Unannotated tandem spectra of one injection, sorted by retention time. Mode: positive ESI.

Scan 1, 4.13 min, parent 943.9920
-----
  [368.9772,10]
  [392.3856,9]
  [411.0138,6]
  [424.4745,9]
  [433.4720,6]
  [461.0245,5]
  [545.9370,5]
  [545.9943,5]
  [608.7179,3]
  [612.7843,5]
  [618.6358,3]
  [634.7957,3]
  [665.9390,7]
  [666.8783,7]
  [671.9900,5]
  [680.9348,7]
  [704.4410,4]
  [708.9233,5]
  [710.5031,5]
  [719.9646,4]
  [726.7445,5]
  [727.7794,4]
  [737.2811,4]
  [737.9749,6]
  [739.8978,3]
  [754.0314,7]
  [786.7429,5]
  [798.8141,10]
  [805.9923,4]
  [809.9690,6]
  [828.9907,4]
  [849.8279,6]
  [865.9518,6]
  [902.0211,7]
  [903.0103,8]
  [943.9974,100]
-----

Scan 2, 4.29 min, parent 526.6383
-----
  [188.1081,72]
  [199.0998,100]
  [225.0703,74]
  [370.9919,61]
  [395.4749,69]
  [404.4817,66]
  [465.0160,57]
  [476.3203,71]
  [482.2579,70]
  [493.2653,70]
  [507.2743,64]
-----

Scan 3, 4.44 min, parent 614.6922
-----
  [177.1081,55]
  [188.1032,100]
  [221.1345,50]
  [250.0540,57]
  [327.1981,73]
  [347.0959,48]
  [376.8987,53]
  [390.9826,74]
  [395.2302,62]
  [439.2455,60]
  [445.8003,51]
  [476.8553,48]
  [480.0520,70]
  [490.0410,51]
  [498.8497,53]
  [516.9374,52]
  [523.2695,50]
  [525.2675,54]
  [549.2892,88]
  [554.9738,49]
  [570.2990,78]
-----

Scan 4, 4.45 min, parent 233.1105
-----
  [189.0932,8]
  [189.1218,11]
  [211.0659,10]
  [233.1096,100]
-----

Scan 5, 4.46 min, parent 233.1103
-----
  [178.0139,4]
  [195.1037,9]
  [233.1103,100]
-----

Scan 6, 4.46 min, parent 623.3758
-----
  [178.1167,68]
  [226.9629,57]
  [276.9149,40]
  [285.8889,61]
  [309.6952,61]
  [377.9699,60]
  [381.3893,64]
  [382.9886,65]
  [388.8995,80]
  [393.2035,52]
  [419.2378,65]
  [437.2401,50]
  [448.3506,61]
  [452.9888,42]
  [456.8007,45]
  [476.7146,63]
  [477.0045,57]
  [477.9127,46]
  [481.0479,72]
  [517.1902,69]
  [519.0261,62]
  [535.7219,100]
  [552.8524,61]
  [562.2017,50]
  [577.6492,62]
  [589.0683,43]
  [601.6492,69]
  [611.3318,40]
  [613.3234,81]
  [621.3434,61]
  [623.3784,61]
-----

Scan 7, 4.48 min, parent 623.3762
-----
  [268.8110,44]
  [278.7679,65]
  [285.8908,95]
  [305.1494,70]
  [309.1868,67]
  [321.1297,72]
  [332.7823,94]
  [347.1620,55]
  [358.2316,65]
  [374.8398,53]
  [379.0224,66]
  [395.4702,100]
  [399.9091,95]
  [402.8801,66]
  [404.0519,55]
  [404.8156,53]
  [411.0870,44]
  [432.9554,80]
  [437.9295,50]
  [444.8192,79]
  [456.0018,57]
  [458.8570,53]
  [462.9811,45]
  [465.7444,72]
  [483.1167,58]
  [493.0188,73]
  [520.9875,95]
  [541.0054,85]
  [543.8873,50]
  [551.7244,82]
  [558.0010,51]
  [567.3099,45]
  [569.3143,88]
  [571.9783,76]
  [587.0810,65]
  [589.1208,45]
-----

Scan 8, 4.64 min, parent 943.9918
-----
  [174.0821,8]
  [242.0117,5]
  [289.1359,6]
  [320.9696,7]
  [331.0110,7]
  [360.9207,9]
  [396.9585,8]
  [414.4945,8]
  [498.4958,6]
  [503.0176,7]
  [552.7321,4]
  [586.8714,5]
  [611.1819,5]
  [621.7074,5]
  [643.9003,5]
  [644.9391,4]
  [645.1320,5]
  [659.0519,7]
  [660.4127,5]
  [669.0060,5]
  [691.5322,4]
  [716.7936,4]
  [718.9599,5]
  [718.9982,6]
  [736.8671,4]
  [744.1136,6]
  [760.7503,6]
  [774.8146,6]
  [775.9514,6]
  [778.4446,4]
  [789.5324,5]
  [798.8814,5]
  [809.5872,7]
  [817.2017,5]
  [819.1793,5]
  [943.9944,100]
-----

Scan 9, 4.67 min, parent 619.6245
-----
  [170.0210,81]
  [174.0715,58]
  [177.1194,46]
  [187.0320,44]
  [188.1065,44]
  [194.9005,48]
  [199.0941,51]
  [219.1202,50]
  [232.1315,57]
  [235.7920,46]
  [280.0922,52]
  [285.1472,56]
  [305.1181,52]
  [314.1259,56]
  [335.0780,46]
  [359.0891,46]
  [364.4442,55]
  [375.0015,43]
  [452.2435,64]
  [519.2261,51]
  [525.2875,100]
  [539.9971,86]
  [569.3323,49]
  [597.9648,46]
  [598.9260,45]
  [608.2559,49]
  [613.3394,68]
-----

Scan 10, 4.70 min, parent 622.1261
-----
  [165.0798,66]
  [166.0923,66]
  [175.0890,56]
  [199.0918,50]
  [202.8345,60]
  [210.1126,64]
  [215.0475,60]
  [221.1431,80]
  [223.1575,55]
  [236.0649,79]
  [239.1471,62]
  [327.2146,49]
  [347.1545,49]
  [361.0471,50]
  [365.1237,50]
  [372.2292,49]
  [391.1920,49]
  [392.2040,60]
  [393.2111,61]
  [437.2357,100]
  [469.1693,52]
  [474.0997,47]
  [482.2712,69]
  [485.2555,57]
  [492.7805,47]
  [507.0780,61]
  [516.1821,72]
  [525.2843,69]
  [542.7474,54]
  [559.3110,47]
  [588.8499,50]
  [598.2672,62]
  [613.3372,89]
  [620.6221,96]
-----

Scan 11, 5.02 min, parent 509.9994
-----
  [168.1635,68]
  [177.1149,100]
  [188.1045,58]
  [241.1293,57]
  [295.0119,48]
  [307.8509,55]
  [316.9338,54]
  [328.1624,60]
  [375.1925,73]
  [377.4668,93]
  [381.1921,59]
  [386.9754,48]
  [403.0537,47]
  [404.9822,65]
  [406.9929,56]
  [425.2268,68]
  [437.2425,99]
  [442.4826,79]
  [460.7536,50]
  [468.2445,48]
  [475.4509,48]
  [479.2084,46]
  [479.2504,81]
  [491.2705,51]
  [497.7639,57]
  [498.4996,47]
  [498.9955,60]
  [505.2773,48]
  [507.4932,59]
-----

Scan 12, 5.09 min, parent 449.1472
-----
  [206.1028,15]
  [230.0114,15]
  [231.0807,13]
  [249.0888,10]
  [251.0822,18]
  [259.0063,13]
  [260.1260,9]
  [298.7462,13]
  [309.1028,7]
  [310.9486,10]
  [319.1315,10]
  [320.9184,10]
  [323.0028,9]
  [337.0243,100]
  [338.0273,10]
  [342.8774,8]
  [357.0860,16]
  [366.8914,6]
  [374.1840,13]
  [394.1055,9]
  [394.8305,13]
  [413.0884,8]
  [414.9379,11]
  [417.1324,15]
  [420.0683,11]
  [431.3061,9]
  [447.3014,10]
-----

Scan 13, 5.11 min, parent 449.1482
-----
  [239.0514,10]
  [246.8611,14]
  [250.0016,8]
  [278.9241,6]
  [283.0369,11]
  [284.9959,11]
  [286.9500,11]
  [305.0336,12]
  [320.9454,13]
  [337.0213,100]
  [337.1987,18]
  [338.0242,20]
  [353.7820,12]
  [374.9704,9]
  [393.0858,23]
  [394.1024,9]
  [395.3494,5]
  [396.2034,8]
  [397.2335,9]
  [409.0723,11]
-----

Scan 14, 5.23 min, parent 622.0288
-----
  [204.9681,10]
  [234.0768,19]
  [287.9370,11]
  [302.9772,11]
  [310.7609,9]
  [342.9524,7]
  [349.9741,10]
  [354.9995,10]
  [365.1324,9]
  [410.9635,15]
  [412.8260,8]
  [421.8196,7]
  [436.9987,12]
  [457.2224,11]
  [477.9946,11]
  [479.0213,14]
  [481.2596,8]
  [485.7955,10]
  [486.8491,11]
  [503.1985,12]
  [521.1208,16]
  [538.2695,6]
  [539.9979,29]
  [573.0160,11]
  [605.7133,6]
  [619.0193,5]
  [622.0254,100]
-----

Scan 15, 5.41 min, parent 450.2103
-----
  [174.1165,16]
  [188.1447,38]
  [188.1700,15]
  [189.1432,11]
  [192.1374,15]
  [199.0086,15]
  [202.0942,15]
  [204.9519,11]
  [206.1548,8]
  [206.9133,12]
  [223.1734,15]
  [225.0014,7]
  [228.9436,12]
  [228.9875,17]
  [269.9575,14]
  [270.1420,24]
  [271.1657,6]
  [306.8224,8]
  [330.1669,90]
  [331.1735,18]
  [341.0097,10]
  [362.0476,15]
  [370.2051,19]
  [389.9654,7]
  [390.1374,5]
  [390.1868,100]
  [391.1883,56]
  [393.2286,12]
  [396.1835,15]
  [445.1856,11]
  [450.2061,82]
-----

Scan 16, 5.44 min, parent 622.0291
-----
  [209.1116,11]
  [269.9331,12]
  [287.0532,9]
  [289.1312,11]
  [306.1490,6]
  [327.0074,13]
  [328.8860,14]
  [345.0319,10]
  [353.1232,7]
  [358.8916,8]
  [377.0988,8]
  [379.0158,7]
  [381.2791,9]
  [386.9338,6]
  [390.7499,9]
  [409.0311,11]
  [418.2257,7]
  [418.8326,5]
  [436.7870,9]
  [437.0236,7]
  [437.2503,11]
  [443.0053,8]
  [453.0549,7]
  [455.9854,20]
  [475.9935,6]
  [476.9886,12]
  [482.9135,12]
  [496.2889,7]
  [504.7758,7]
  [518.5141,18]
  [528.8431,7]
  [541.3608,6]
  [546.2192,7]
  [594.9939,8]
  [616.3154,9]
  [622.0286,100]
-----

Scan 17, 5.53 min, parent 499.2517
-----
  [209.1245,9]
  [210.8452,12]
  [236.8698,8]
  [251.1275,13]
  [267.1861,6]
  [278.0895,8]
  [294.8652,12]
  [307.3681,15]
  [311.7886,16]
  [332.9335,6]
  [342.9132,7]
  [361.0092,11]
  [368.9825,7]
  [374.0304,15]
  [378.8647,11]
  [390.8926,9]
  [395.1553,9]
  [395.4843,19]
  [445.1310,11]
  [452.9381,10]
  [454.9257,6]
  [459.2410,8]
  [499.2535,100]
-----

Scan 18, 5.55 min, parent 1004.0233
-----
  [286.0699,13]
  [460.7808,12]
  [465.0512,11]
  [478.9677,13]
  [499.0595,6]
  [502.8123,5]
  [551.5065,9]
  [588.0143,15]
  [605.0661,13]
  [622.7936,15]
  [659.2095,13]
  [663.7987,16]
  [674.8680,7]
  [706.5974,10]
  [740.5805,11]
  [745.9197,10]
  [758.6197,7]
  [821.9584,11]
  [836.9197,10]
  [841.0974,8]
  [848.9904,11]
  [853.9966,8]
  [859.0861,5]
  [881.9485,8]
  [882.7593,11]
  [886.6776,6]
  [912.9305,9]
  [922.7045,8]
  [943.9901,100]
  [945.0024,34]
  [945.3711,6]
  [961.2515,20]
  [962.8172,7]
-----

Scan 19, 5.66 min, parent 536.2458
-----
  [184.1115,11]
  [186.1257,7]
  [194.0091,15]
  [214.1535,31]
  [219.2743,9]
  [220.8501,11]
  [232.1671,14]
  [249.9882,11]
  [255.0720,9]
  [262.0340,13]
  [273.9223,9]
  [290.1498,9]
  [296.1683,15]
  [302.1759,6]
  [303.1016,10]
  [318.9737,8]
  [342.8242,14]
  [356.1904,16]
  [357.0512,11]
  [369.0802,7]
  [399.1049,10]
  [400.8216,7]
  [403.7540,7]
  [408.9184,9]
  [416.2066,37]
  [417.1418,10]
  [417.1970,15]
  [420.9759,11]
  [423.1421,11]
  [451.1329,7]
  [476.2268,100]
  [477.2246,8]
  [479.2227,7]
  [488.0601,17]
  [497.0414,7]
  [517.2751,6]
-----

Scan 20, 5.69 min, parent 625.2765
-----
  [205.0782,8]
  [227.9275,13]
  [229.0508,23]
  [231.0143,14]
  [234.9713,14]
  [245.1506,28]
  [275.0215,8]
  [275.9863,14]
  [295.1544,8]
  [299.2573,100]
  [300.2552,17]
  [301.2684,10]
  [322.8741,12]
  [330.1071,13]
  [339.0000,8]
  [360.1673,8]
  [405.2132,7]
  [424.7556,11]
  [440.8725,7]
  [445.1954,10]
  [447.2045,10]
  [448.2055,8]
  [454.7834,8]
  [462.0085,22]
  [469.0110,15]
  [477.9851,7]
  [507.2197,16]
  [527.0712,9]
  [539.9962,12]
  [546.9930,10]
  [567.2491,24]
  [568.2514,11]
  [568.9077,11]
  [622.0461,20]
  [622.4269,12]
  [623.0432,8]
-----

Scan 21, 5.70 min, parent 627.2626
-----
  [189.0941,13]
  [199.1064,12]
  [207.2080,10]
  [229.0406,14]
  [234.9893,9]
  [236.9837,12]
  [245.1693,13]
  [268.2056,15]
  [291.0023,9]
  [291.9960,13]
  [298.2105,11]
  [298.9656,9]
  [299.2629,100]
  [300.2597,12]
  [300.2845,12]
  [301.1449,10]
  [359.0344,9]
  [392.8878,9]
  [393.0562,15]
  [396.1209,11]
  [448.2007,13]
  [451.0611,12]
  [471.9659,11]
  [478.0969,10]
  [479.0607,12]
  [507.2238,43]
  [508.2197,19]
  [527.2426,11]
  [539.2433,12]
  [567.2416,32]
  [567.3519,9]
  [568.2530,24]
  [571.1567,10]
  [594.2720,9]
  [625.6761,10]
  [627.2548,50]
-----

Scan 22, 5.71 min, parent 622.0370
-----
  [175.0098,48]
  [185.1347,37]
  [200.1059,42]
  [245.1560,89]
  [299.2575,100]
  [309.0107,25]
  [351.1236,51]
  [388.0117,30]
  [411.1764,32]
  [417.0442,30]
  [420.6977,20]
  [435.2492,59]
  [447.1528,53]
  [489.0965,43]
  [498.1853,29]
  [506.7849,32]
  [520.1329,57]
  [533.0399,46]
  [541.1730,23]
  [551.1125,27]
  [557.0003,36]
  [560.0182,36]
  [569.8492,20]
  [579.1037,27]
  [588.9897,31]
  [619.1884,54]
  [619.4747,29]
  [620.2554,30]
-----

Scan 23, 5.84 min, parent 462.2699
-----
  [173.0815,47]
  [174.0840,17]
  [185.0088,10]
  [199.0939,12]
  [200.0981,8]
  [205.1486,14]
  [212.1326,15]
  [217.1038,97]
  [219.1122,9]
  [219.2457,6]
  [229.1436,9]
  [249.1089,8]
  [255.1551,47]
  [282.9062,6]
  [300.0291,19]
  [312.1962,7]
  [345.1495,32]
  [369.3593,12]
  [382.9124,8]
  [401.2151,26]
  [416.0779,7]
  [445.2427,100]
  [446.2503,42]
  [454.1295,7]
  [458.5452,6]
  [459.1535,7]
-----

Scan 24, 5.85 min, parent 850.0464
-----
  [233.1617,2]
  [285.0093,2]
  [299.2505,2]
  [347.1991,2]
  [437.1929,45]
  [438.2036,9]
  [576.4373,3]
  [582.0906,2]
  [627.3661,3]
  [634.1227,2]
  [675.9983,3]
  [687.1260,3]
  [715.4826,2]
  [732.3361,2]
  [736.9817,2]
  [756.9908,3]
  [786.1100,2]
  [793.0999,2]
  [798.2889,2]
  [807.9996,100]
  [809.0049,13]
  [810.0046,7]
  [848.1887,2]
-----

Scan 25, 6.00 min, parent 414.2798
-----
  [183.1150,5]
  [195.0808,7]
  [207.1145,9]
  [220.9371,5]
  [222.0783,5]
  [237.1253,100]
  [238.1348,16]
  [239.9391,6]
  [267.0053,5]
  [284.9669,6]
  [302.9261,5]
  [309.9424,6]
  [315.1774,40]
  [316.1812,7]
  [317.1920,5]
  [324.9287,6]
  [331.2164,4]
  [335.1570,6]
  [352.2152,5]
  [360.2397,7]
  [379.2341,5]
  [381.1288,4]
  [393.0155,4]
  [395.2073,4]
  [412.2337,5]
  [414.2765,4]
-----

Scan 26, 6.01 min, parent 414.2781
-----
  [169.1095,6]
  [177.0887,7]
  [195.0462,8]
  [209.1249,5]
  [221.0743,5]
  [232.9692,5]
  [237.1284,100]
  [238.1318,15]
  [240.0126,6]
  [242.9729,2]
  [268.8287,4]
  [270.8996,2]
  [271.1511,2]
  [293.1790,3]
  [295.2114,6]
  [315.1732,49]
  [316.1918,12]
  [326.2078,6]
  [326.8737,5]
  [329.1115,5]
  [336.9627,4]
  [342.9914,5]
  [343.8248,6]
  [353.1523,5]
  [357.1935,5]
  [379.9755,5]
  [380.9144,7]
  [387.2585,4]
  [393.1842,4]
  [396.2038,4]
  [412.3140,4]
-----

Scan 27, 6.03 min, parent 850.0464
-----
  [207.1448,3]
  [219.1120,5]
  [249.0384,4]
  [251.0784,3]
  [260.9201,4]
  [311.9659,3]
  [337.1028,9]
  [339.9763,5]
  [351.0986,3]
  [372.0975,3]
  [374.0744,3]
  [396.1331,4]
  [400.0750,3]
  [407.0565,12]
  [449.0053,3]
  [463.1362,4]
  [470.8219,3]
  [496.8850,3]
  [500.0905,3]
  [515.9588,6]
  [525.4747,4]
  [535.0927,3]
  [570.8657,4]
  [573.0600,3]
  [653.8487,4]
  [653.8896,4]
  [665.0131,4]
  [676.0214,3]
  [677.7618,3]
  [707.0803,3]
  [718.0194,5]
  [736.9456,4]
  [802.3922,4]
  [807.9971,100]
  [809.0078,34]
  [810.0254,4]
-----

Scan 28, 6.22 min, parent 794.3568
-----
  [248.1550,7]
  [265.1838,12]
  [277.8448,9]
  [292.2148,17]
  [297.1884,6]
  [352.2136,13]
  [368.8637,7]
  [409.0271,11]
  [413.2491,8]
  [414.4860,11]
  [450.1079,11]
  [475.0764,6]
  [487.8577,17]
  [515.8826,5]
  [553.1104,12]
  [554.2637,9]
  [598.2017,6]
  [607.2596,7]
  [614.3579,8]
  [620.1694,13]
  [622.6168,10]
  [632.9716,8]
  [639.0370,6]
  [646.0157,7]
  [655.8619,8]
  [674.3062,18]
  [675.3207,10]
  [675.8263,7]
  [677.2578,11]
  [712.9163,12]
  [725.0263,12]
  [725.6327,9]
  [734.3319,41]
  [736.3437,5]
  [780.9142,9]
  [794.3630,100]
-----

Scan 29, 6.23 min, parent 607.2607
-----
  [183.0661,9]
  [227.1413,5]
  [233.0772,5]
  [236.9951,5]
  [266.9438,4]
  [287.1677,5]
  [295.9684,6]
  [309.1705,7]
  [323.6673,5]
  [337.1004,9]
  [365.1314,6]
  [382.9358,5]
  [409.0110,5]
  [449.0997,3]
  [459.0895,7]
  [489.0960,5]
  [489.2614,5]
  [516.9586,5]
  [521.0518,7]
  [527.0781,5]
  [531.0915,3]
  [534.3431,8]
  [544.2860,5]
  [607.2653,100]
-----

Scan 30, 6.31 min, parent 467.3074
-----
  [174.1421,7]
  [179.0677,6]
  [187.1103,5]
  [195.0798,8]
  [199.1211,9]
  [219.0967,7]
  [230.9154,5]
  [242.1315,11]
  [251.0130,11]
  [268.1104,21]
  [285.1289,14]
  [285.1606,5]
  [303.1404,3]
  [304.1603,27]
  [317.0856,7]
  [323.0135,7]
  [324.2050,100]
  [325.2067,18]
  [336.0878,6]
  [337.1866,5]
  [339.0970,5]
  [346.1814,2]
  [350.1845,42]
  [351.1877,11]
  [351.9779,5]
  [357.8007,5]
  [367.2039,5]
  [368.2117,7]
  [379.1824,8]
  [429.1187,7]
  [440.8366,7]
  [450.1259,5]
  [453.1403,6]
  [459.1177,3]
  [465.1819,5]
-----

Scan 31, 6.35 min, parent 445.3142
-----
  [166.9963,5]
  [220.0398,3]
  [230.8229,4]
  [234.1058,3]
  [242.1246,2]
  [245.1147,4]
  [268.9432,3]
  [271.9683,3]
  [272.1395,3]
  [280.8284,4]
  [284.1169,3]
  [306.0176,2]
  [311.1937,4]
  [315.1505,5]
  [324.8736,4]
  [334.1505,4]
  [335.1782,2]
  [344.8552,3]
  [353.1418,3]
  [356.8499,3]
  [362.1890,13]
  [363.1830,3]
  [366.1978,3]
  [371.1524,3]
  [378.1022,5]
  [383.1286,3]
  [387.0260,3]
  [416.0667,2]
  [426.9464,3]
  [445.3145,100]
-----

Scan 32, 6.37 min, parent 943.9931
-----
  [182.0241,8]
  [218.9537,6]
  [240.9237,7]
  [274.0473,9]
  [311.1800,7]
  [316.9038,10]
  [326.8009,10]
  [364.9576,12]
  [386.3480,10]
  [386.4773,9]
  [414.9678,7]
  [484.7240,8]
  [489.9860,9]
  [521.7173,6]
  [523.4745,9]
  [527.0118,7]
  [578.1859,7]
  [650.7220,6]
  [670.9602,10]
  [674.5546,8]
  [717.3585,8]
  [724.9806,9]
  [743.0297,7]
  [754.9678,8]
  [769.5559,8]
  [769.9674,8]
  [778.8571,9]
  [782.2990,11]
  [825.0469,6]
  [835.0006,7]
  [882.0137,6]
  [902.0060,11]
  [919.4551,11]
  [938.4752,7]
  [941.0669,9]
  [943.9890,100]
-----

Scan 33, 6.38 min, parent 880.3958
-----
  [195.1139,13]
  [218.0756,10]
  [247.9440,9]
  [261.0090,11]
  [262.8984,13]
  [298.0045,14]
  [380.2651,12]
  [429.8420,10]
  [438.2856,11]
  [461.8390,9]
  [464.2917,15]
  [489.0402,12]
  [552.4943,11]
  [555.4705,12]
  [607.0576,9]
  [629.1295,8]
  [640.9977,10]
  [645.2064,16]
  [679.0091,10]
  [700.3246,8]
  [700.3599,9]
  [709.0176,9]
  [725.5381,10]
  [755.3878,8]
  [760.3608,22]
  [762.3780,11]
  [763.9597,14]
  [783.0593,9]
  [789.0383,18]
  [820.3685,29]
  [821.3674,16]
  [822.7409,8]
  [846.9691,11]
  [876.3603,8]
  [877.5101,10]
  [880.3890,100]
-----

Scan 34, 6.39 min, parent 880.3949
-----
  [240.9279,13]
  [252.9232,10]
  [266.8760,8]
  [268.9510,7]
  [322.8948,11]
  [338.1806,7]
  [341.2827,14]
  [371.1648,8]
  [382.2061,9]
  [424.8552,8]
  [430.6627,9]
  [479.9003,7]
  [503.7691,11]
  [511.8078,7]
  [519.6188,9]
  [546.6928,10]
  [577.2426,7]
  [586.7925,7]
  [640.3489,7]
  [650.9376,9]
  [692.7152,8]
  [698.7503,9]
  [708.6816,10]
  [710.2899,15]
  [759.4968,8]
  [764.9709,8]
  [796.9987,11]
  [808.5229,11]
  [811.0856,9]
  [820.3727,19]
  [821.3788,9]
  [823.3458,7]
  [825.3868,10]
  [860.0624,11]
  [863.5092,10]
  [880.3974,100]
-----

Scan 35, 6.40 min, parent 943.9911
-----
  [192.8438,12]
  [219.0884,14]
  [289.2044,8]
  [354.3175,7]
  [359.1777,8]
  [385.4767,6]
  [395.0533,9]
  [411.2992,9]
  [441.2546,6]
  [480.4801,8]
  [480.9070,7]
  [529.0005,10]
  [535.1133,8]
  [536.7082,12]
  [582.7580,8]
  [600.1834,7]
  [609.1611,11]
  [613.3840,6]
  [693.7373,7]
  [711.9688,8]
  [746.9799,12]
  [764.0336,7]
  [782.9675,9]
  [786.6822,7]
  [787.0572,8]
  [790.0134,9]
  [812.9556,9]
  [829.8453,7]
  [842.0342,15]
  [851.0020,8]
  [880.3851,8]
  [883.5556,8]
  [900.8655,7]
  [920.2139,8]
  [936.6500,8]
  [943.9896,100]
-----

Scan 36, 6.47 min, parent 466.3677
-----
  [191.1360,12]
  [207.1330,18]
  [217.1551,11]
  [238.0316,14]
  [282.8798,16]
  [300.1209,9]
  [314.2004,13]
  [327.1477,12]
  [331.1442,10]
  [334.8447,14]
  [340.0744,17]
  [341.2494,9]
  [349.0569,14]
  [367.0669,10]
  [367.1858,12]
  [367.2577,100]
  [368.2596,32]
  [373.2585,17]
  [384.9293,14]
  [393.2005,14]
  [406.2212,10]
  [410.0009,10]
  [411.0986,12]
  [411.8998,11]
  [419.1776,5]
  [421.1220,9]
  [449.1879,9]
-----

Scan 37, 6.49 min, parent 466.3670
-----
  [196.8901,10]
  [208.0880,18]
  [226.0587,12]
  [303.0052,21]
  [306.2091,10]
  [321.1930,20]
  [344.9875,21]
  [355.9503,15]
  [367.2645,100]
  [368.2605,36]
  [393.2022,17]
  [424.9545,12]
  [462.3215,22]
-----

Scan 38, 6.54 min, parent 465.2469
-----
  [205.0481,3]
  [309.0565,4]
  [327.0449,3]
  [330.0421,4]
  [330.9996,3]
  [341.0611,3]
  [367.2636,27]
  [368.2615,3]
  [373.1681,5]
  [384.1578,2]
  [392.9991,4]
  [394.7773,4]
  [394.9931,2]
  [395.9962,5]
  [399.1765,3]
  [402.9865,3]
  [414.0042,4]
  [419.1887,3]
  [420.2222,1]
  [425.9942,2]
  [429.0205,3]
  [436.0398,3]
  [445.4211,6]
  [449.1121,3]
  [465.2460,100]
-----

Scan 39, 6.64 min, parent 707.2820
-----
  [182.1152,11]
  [185.1320,11]
  [227.1973,11]
  [239.2389,11]
  [255.0188,8]
  [287.8584,10]
  [312.2482,17]
  [338.7659,9]
  [355.0143,9]
  [356.0023,11]
  [365.1382,100]
  [367.1487,14]
  [367.2429,10]
  [389.1726,8]
  [395.8626,9]
  [398.0115,8]
  [409.1357,10]
  [409.2218,9]
  [413.0430,15]
  [416.9136,11]
  [426.0954,13]
  [437.8476,16]
  [439.1266,15]
  [474.8046,12]
  [487.2029,10]
  [499.1779,8]
  [499.2227,9]
  [517.0348,8]
  [542.2377,15]
  [548.9731,11]
  [550.5523,6]
  [580.0353,12]
  [651.3855,10]
  [671.0026,15]
  [673.9424,10]
  [705.4510,7]
-----

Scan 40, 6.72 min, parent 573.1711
-----
  [234.0810,7]
  [240.7896,4]
  [243.0245,9]
  [254.8127,7]
  [256.1108,8]
  [290.9217,9]
  [295.1547,6]
  [296.8666,4]
  [308.8682,3]
  [321.1392,7]
  [322.8094,8]
  [323.0337,9]
  [341.0084,8]
  [351.1275,5]
  [358.0620,7]
  [383.1267,4]
  [400.8622,6]
  [403.2615,6]
  [408.3130,8]
  [451.1452,9]
  [457.2820,5]
  [459.0372,5]
  [459.7243,6]
  [476.8094,6]
  [481.0003,9]
  [500.8710,7]
  [506.2096,5]
  [511.2128,5]
  [512.2292,4]
  [519.3356,4]
  [521.2706,8]
  [540.0212,5]
  [554.3238,15]
  [557.2149,8]
  [571.3534,8]
  [573.1748,100]
-----

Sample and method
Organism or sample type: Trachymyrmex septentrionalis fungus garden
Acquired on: maXis
Study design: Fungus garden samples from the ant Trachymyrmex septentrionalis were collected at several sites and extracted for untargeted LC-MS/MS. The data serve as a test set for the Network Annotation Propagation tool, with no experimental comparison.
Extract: dichloromethane/methanol
Method: C18 reversed phase, ESI, maXis Q-TOF
Material: fungus garden
Data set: NSF T septentrionalis Fungus Gardens Extracts 01
Accession: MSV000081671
